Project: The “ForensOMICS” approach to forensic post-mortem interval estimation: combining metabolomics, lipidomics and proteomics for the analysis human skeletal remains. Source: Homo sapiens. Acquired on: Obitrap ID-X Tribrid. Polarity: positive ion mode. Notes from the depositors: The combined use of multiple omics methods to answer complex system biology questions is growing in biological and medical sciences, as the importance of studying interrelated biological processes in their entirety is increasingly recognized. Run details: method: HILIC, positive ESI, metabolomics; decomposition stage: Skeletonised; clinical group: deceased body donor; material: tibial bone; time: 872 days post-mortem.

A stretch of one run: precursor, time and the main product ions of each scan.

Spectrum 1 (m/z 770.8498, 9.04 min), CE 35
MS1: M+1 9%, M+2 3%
m/z 90.9763, intensità 242
m/z 158.9636, intensità 368
m/z 226.9509, intensità 999
m/z 294.9380, intensità 58
m/z 362.9258, intensità 458
m/z 430.9128, intensità 396
m/z 498.9002, intensità 49
m/z 566.8867, intensità 24

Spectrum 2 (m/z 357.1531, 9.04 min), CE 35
m/z 72.0584, intensità 438
m/z 76.9389, intensità 516
m/z 85.9542, intensità 410
m/z 86.1202, intensità 422
m/z 90.9762, intensità 999
m/z 134.1167, intensità 412
m/z 140.1378, intensità 420
m/z 196.9190, intensità 388
m/z 220.9339, intensità 906
m/z 277.7063, intensità 530
m/z 288.9215, intensità 528
m/z 357.1521, intensità 967

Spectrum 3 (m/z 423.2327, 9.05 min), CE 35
m/z 89.0592, intensità 99
m/z 93.9326, intensità 90
m/z 218.9202, intensità 92
m/z 227.8710, intensità 86
m/z 423.2324, intensità 999

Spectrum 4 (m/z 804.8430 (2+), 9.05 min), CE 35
m/z 154.0254, intensità 308
m/z 158.9641, intensità 389
m/z 173.4637, intensità 812
m/z 182.2630, intensità 330
m/z 209.1083, intensità 379
m/z 226.9512, intensità 999
m/z 243.7212, intensità 368
m/z 271.0879, intensità 377
m/z 273.5167, intensità 370
m/z 277.0496, intensità 362
m/z 324.3505, intensità 484
m/z 362.9258, intensità 441
m/z 460.4116, intensità 395
m/z 476.1349, intensità 435
m/z 653.0933, intensità 406
m/z 736.7725, intensità 484
m/z 1116.7908, intensità 453

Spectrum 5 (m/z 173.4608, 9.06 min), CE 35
m/z 51.2342, intensità 356
m/z 57.6936, intensità 344
m/z 79.0909, intensità 361
m/z 81.6641, intensità 391
m/z 96.9429, intensità 406
m/z 138.5601, intensità 338
m/z 139.2586, intensità 336
m/z 147.3469, intensità 423
m/z 147.3550, intensità 999
m/z 147.3649, intensità 474
m/z 147.3736, intensità 595
m/z 173.4574, intensità 545

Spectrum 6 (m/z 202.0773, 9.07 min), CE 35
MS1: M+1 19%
m/z 53.0383, intensità 28
m/z 54.0023, intensità 27
m/z 77.0702, intensità 28
m/z 87.9163, intensità 30
m/z 102.0909, intensità 40
m/z 123.0894, intensità 32
m/z 193.1050, intensità 29
m/z 202.0772, intensità 999

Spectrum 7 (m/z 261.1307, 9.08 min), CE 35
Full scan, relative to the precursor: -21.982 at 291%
m/z 150.8748, intensità 318
m/z 213.1608, intensità 314
m/z 225.2751, intensità 326
m/z 261.1302, intensità 999

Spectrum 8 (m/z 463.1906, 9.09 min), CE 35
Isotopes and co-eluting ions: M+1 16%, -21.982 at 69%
m/z 95.8756, intensità 78
m/z 109.0862, intensità 78
m/z 136.8286, intensità 85
m/z 268.1439, intensità 104
m/z 333.8021, intensità 83
m/z 433.2777, intensità 97
m/z 463.1909, intensità 999

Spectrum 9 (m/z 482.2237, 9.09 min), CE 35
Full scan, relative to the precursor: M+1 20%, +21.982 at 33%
m/z 68.9592, intensità 647
m/z 133.8353, intensità 611
m/z 187.1068, intensità 759
m/z 283.1749, intensità 999
m/z 377.1066, intensità 679

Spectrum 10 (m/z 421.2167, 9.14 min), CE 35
m/z 73.9352, intensità 292
m/z 80.9475, intensità 326
m/z 90.9763, intensità 295
m/z 148.0627, intensità 288
m/z 254.0041, intensità 303
m/z 287.7030, intensità 247
m/z 361.1235, intensità 312
m/z 421.2183, intensità 999

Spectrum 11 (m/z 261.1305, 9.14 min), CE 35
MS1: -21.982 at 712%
m/z 59.0539, intensità 458
m/z 70.0648, intensità 999
m/z 143.0025, intensità 709
m/z 256.7833, intensità 504
m/z 261.1303, intensità 898

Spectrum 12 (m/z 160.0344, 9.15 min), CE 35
m/z 75.0258, intensità 407
m/z 93.0362, intensità 600
m/z 104.8873, intensità 428
m/z 111.1238, intensità 386
m/z 112.8958, intensità 345
m/z 160.0341, intensità 999
